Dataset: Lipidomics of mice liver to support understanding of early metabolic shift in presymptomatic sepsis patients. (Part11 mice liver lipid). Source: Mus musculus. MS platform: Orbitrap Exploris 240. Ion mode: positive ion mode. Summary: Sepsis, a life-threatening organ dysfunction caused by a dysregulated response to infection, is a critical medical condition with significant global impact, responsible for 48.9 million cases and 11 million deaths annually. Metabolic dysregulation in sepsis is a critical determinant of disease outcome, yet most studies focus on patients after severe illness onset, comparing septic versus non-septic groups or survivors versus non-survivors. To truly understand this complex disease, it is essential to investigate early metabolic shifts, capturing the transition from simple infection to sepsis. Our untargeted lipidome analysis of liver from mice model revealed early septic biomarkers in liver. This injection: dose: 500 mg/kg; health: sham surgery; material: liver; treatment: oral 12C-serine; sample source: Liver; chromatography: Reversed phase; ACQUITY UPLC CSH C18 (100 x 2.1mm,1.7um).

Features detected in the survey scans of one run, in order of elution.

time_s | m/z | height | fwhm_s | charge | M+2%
1001 | 943.843 | 2.3e5 | 5 | - | -
1001 | 760.463 | 2.2e5 | 273 | - | -
1001 | 778.582 | 1.9e5 | 7 | - | -
1001 | 470.369 | 1.8e5 | 53 | - | -
1001 | 426.343 | 1.8e5 | 273 | - | -
1001 | 720.874 | 1.7e5 | 9 | - | -
1001 | 891.817 | 1.7e5 | 5 | - | -
1001 | 600.468 | 1.7e5 | 46 | - | -
1001 | 975.764 | 1.7e5 | 7 | - | -
1001 | 660.490 | 1.6e5 | 16 | - | -
1001 | 776.572 | 1.5e5 | 6 | - | -
1001 | 394.353 | 1.5e5 | 40 | - | -
1002 | 933.789 | 1.2e6 | 5 | 1 | 27
1002 | 970.880 | 6.9e5 | 5 | 1 | -
1002 | 956.863 | 4.9e5 | 5 | 1 | -
1002 | 950.765 | 4.6e5 | 4 | 1 | -
1002 | 954.847 | 3.8e5 | 5 | - | -
1002 | 709.516 | 1.5e5 | 36 | - | -
1002 | 781.583 | 1.8e5 | 14 | - | -
1002 | 959.808 | 1.5e5 | 4 | - | -
1003 | 1085.325 | 1.6e5 | 3 | - | -
1004 | 1285.859 | 2.8e5 | 3 | 2 | -
1008 | 890.817 | 3.0e5 | 5 | 1 | -
1008 | 838.785 | 3.0e5 | 9 | 1 | -
1008 | 895.772 | 2.2e5 | 5 | 1 | -
1009 | 843.742 | 2.2e5 | 9 | 1 | -
1010 | 894.849 | 3.3e5 | 7 | 1 | 28
1010 | 946.879 | 2.7e5 | 5 | - | -
1010 | 1322.869 | 1.7e5 | 3 | 2 | -
1010 | 864.801 | 1.6e5 | 6 | 1 | -
1011 | 675.678 | 1.3e6 | 3 | 1 | 14
1011 | 1354.251 | 5.5e5 | 5 | 1 | 55
1011 | 696.608 | 4.3e5 | 5 | 1 | 15
1011 | 548.504 | 3.1e5 | 261 | - | -
1011 | 1026.995 | 1.7e5 | 3 | 1 | -
1012 | 680.634 | 8.6e5 | 5 | 1 | 11
1012 | 1337.265 | 3.6e5 | 5 | - | -
1012 | 1332.320 | 2.7e5 | 3 | - | -
1012 | 1326.278 | 2.5e5 | 3 | 1 | 54
1012 | 703.710 | 1.6e5 | 3 | - | -
1012 | 1316.297 | 1.5e5 | 3 | 1 | -
1012 | 1331.232 | 3.6e5 | 3 | 1 | -
1016 | 904.832 | 1.4e6 | 5 | 1 | 26
1016 | 909.788 | 9.3e5 | 5 | 1 | 20
1016 | 930.848 | 8.0e5 | 5 | 1 | -
1016 | 960.895 | 7.1e5 | 6 | 1 | 24
1016 | 935.804 | 4.9e5 | 5 | 1 | 29
1016 | 986.911 | 4.8e5 | 6 | 1 | 29
1016 | 925.762 | 4.3e5 | 5 | 1 | 30
1016 | 883.772 | 4.3e5 | 5 | 1 | 24
1016 | 946.880 | 3.0e5 | 5 | 1 | 24
1016 | 951.778 | 2.6e5 | 6 | 1 | 28
1016 | 899.745 | 2.1e5 | 5 | 1 | -
1016 | 956.863 | 2.0e5 | 5 | 1 | -
1016 | 972.896 | 1.8e5 | 5 | 1 | -
1017 | 852.801 | 6.7e5 | 5 | 1 | 18
1017 | 878.817 | 6.2e5 | 5 | 1 | -
1017 | 934.878 | 4.2e5 | 5 | 1 | 23
1017 | 857.757 | 4.2e5 | 5 | 1 | 24
1017 | 908.864 | 4.1e5 | 5 | 1 | 22
1017 | 873.730 | 2.1e5 | 5 | 1 | -
1032 | 880.832 | 4.5e5 | 5 | 1 | 21
1032 | 885.789 | 2.9e5 | 5 | 1 | 22
1032 | 906.848 | 1.5e5 | 5 | 1 | -
1032 | 908.863 | 1.5e5 | 5 | 1 | -
1033 | 936.895 | 2.9e5 | 5 | 1 | 22
1033 | 901.762 | 1.6e5 | 5 | 1 | -
1046 | 908.864 | 3.0e5 | 5 | 1 | -
1046 | 964.926 | 1.9e5 | 5 | 1 | -
1046 | 913.819 | 1.8e5 | 5 | 1 | -
1060 | 936.895 | 1.5e5 | 9 | 1 | -
1115 | 764.574 | 1.6e5 | 224 | 1 | -
1137 | 731.536 | 1.5e5 | 5 | - | -
1142 | 665.499 | 1.4e5 | 43 | - | -
1146 | 473.377 | 1.5e5 | 129 | - | -
1149 | 331.248 | 1.9e5 | 272 | - | -
1159 | 720.539 | 1.5e5 | 58 | - | -
1179 | 371.240 | 6.9e5 | 247 | - | -
1202 | 228.105 | 9.2e5 | 183 | - | -
1216 | 243.942 | 2.6e5 | 216 | - | -
1218 | 614.484 | 1.9e5 | 274 | - | -
1222 | 245.100 | 2.4e5 | 251 | - | -
1234 | 721.579 | 4.1e5 | 288 | - | -
1234 | 372.244 | 1.5e5 | 246 | - | -
1235 | 836.621 | 1.6e5 | 11 | - | -
1240 | 722.582 | 2.0e5 | 274 | - | -
1245 | 218.920 | 1.7e5 | 216 | - | -
1248 | 685.436 | 2.4e5 | 273 | 1 | -
1249 | 294.939 | 2.2e5 | 159 | - | -
1250 | 839.625 | 1.5e5 | 31 | - | -
1255 | 345.898 | 1.5e5 | 141 | - | -
1255 | 277.910 | 1.6e5 | 198 | - | -
1257 | 216.923 | 5.0e5 | 238 | - | -
1259 | 420.885 | 2.7e5 | 91 | - | -
1259 | 624.847 | 1.9e5 | 10 | - | -
1259 | 447.904 | 1.5e5 | 79 | - | -
1259 | 360.363 | 1.4e6 | 316 | 1 | 4
1259 | 304.300 | 3.2e5 | 37 | 1 | -
1259 | 217.105 | 2.5e5 | 88 | - | -
1259 | 488.873 | 2.4e5 | 51 | - | -
1259 | 352.898 | 1.9e5 | 88 | - | -
1259 | 692.834 | 1.6e5 | 7 | - | -
1259 | 569.434 | 1.5e5 | 74 | - | -
1260 | 556.860 | 1.9e5 | 30 | - | -
1260 | 498.901 | 5.9e5 | 7 | 1 | -
1260 | 272.944 | 5.0e5 | 9 | 1 | 15
1260 | 295.957 | 3.9e5 | 5 | - | -
1260 | 408.919 | 3.4e5 | 7 | 1 | 13
1260 | 544.894 | 2.4e5 | 6 | 1 | -
1260 | 838.839 | 2.4e5 | 5 | 1 | -
1260 | 310.009 | 1.6e5 | 5 | - | -
1261 | 430.914 | 9.7e5 | 7 | 1 | -
1261 | 362.926 | 6.5e5 | 7 | 1 | -
1261 | 566.889 | 5.6e5 | 7 | 1 | -
1261 | 702.864 | 4.2e5 | 5 | 1 | -
1261 | 242.925 | 3.2e5 | 7 | - | -
1261 | 395.411 | 3.0e5 | 4 | 1 | -
1261 | 770.851 | 2.9e5 | 5 | 1 | -
1261 | 612.881 | 2.2e5 | 6 | 1 | 23
1261 | 304.895 | 2.2e5 | 9 | - | -
1261 | 446.888 | 2.1e5 | 7 | - | -
1261 | 476.907 | 2.1e5 | 7 | 1 | 18
1261 | 514.875 | 1.8e5 | 5 | - | -
1261 | 582.863 | 1.7e5 | 6 | - | -
1261 | 378.900 | 1.5e5 | 5 | - | -
1261 | 440.870 | 1.5e5 | 7 | - | -
1262 | 634.876 | 4.9e5 | 7 | - | -
1262 | 628.858 | 2.2e5 | 6 | 1 | -
1262 | 696.846 | 2.0e5 | 5 | 1 | -
1262 | 680.869 | 1.9e5 | 6 | 1 | -
1262 | 340.932 | 1.8e5 | 8 | - | -
1262 | 346.009 | 1.7e5 | 8 | - | -
1262 | 832.820 | 1.6e5 | 5 | - | -
1262 | 906.826 | 1.5e5 | 5 | - | -
1262 | 748.856 | 1.5e5 | 6 | 1 | -
1262 | 288.922 | 7.3e5 | 13 | 1 | -
1262 | 764.833 | 1.7e5 | 5 | - | -
1262 | 220.935 | 1.6e5 | 20 | - | -
1262 | 356.909 | 1.6e5 | 9 | - | -
1263 | 424.897 | 3.4e5 | 8 | - | -
1263 | 492.884 | 2.7e5 | 7 | - | -
1263 | 560.871 | 2.2e5 | 6 | - | -
1263 | 436.871 | 1.5e5 | 6 | - | -
1264 | 300.895 | 2.1e5 | 7 | - | -
1269 | 513.843 | 1.1e6 | 3 | - | -
1269 | 379.014 | 6.0e5 | 3 | - | -
1274 | 513.843 | 2.6e5 | 6 | - | -
1274 | 758.570 | 2.3e5 | 5 | 1 | -
1274 | 786.601 | 2.2e5 | 5 | 1 | -
1274 | 760.584 | 1.5e5 | 5 | 1 | -
1276 | 379.014 | 2.8e5 | 3 | - | -
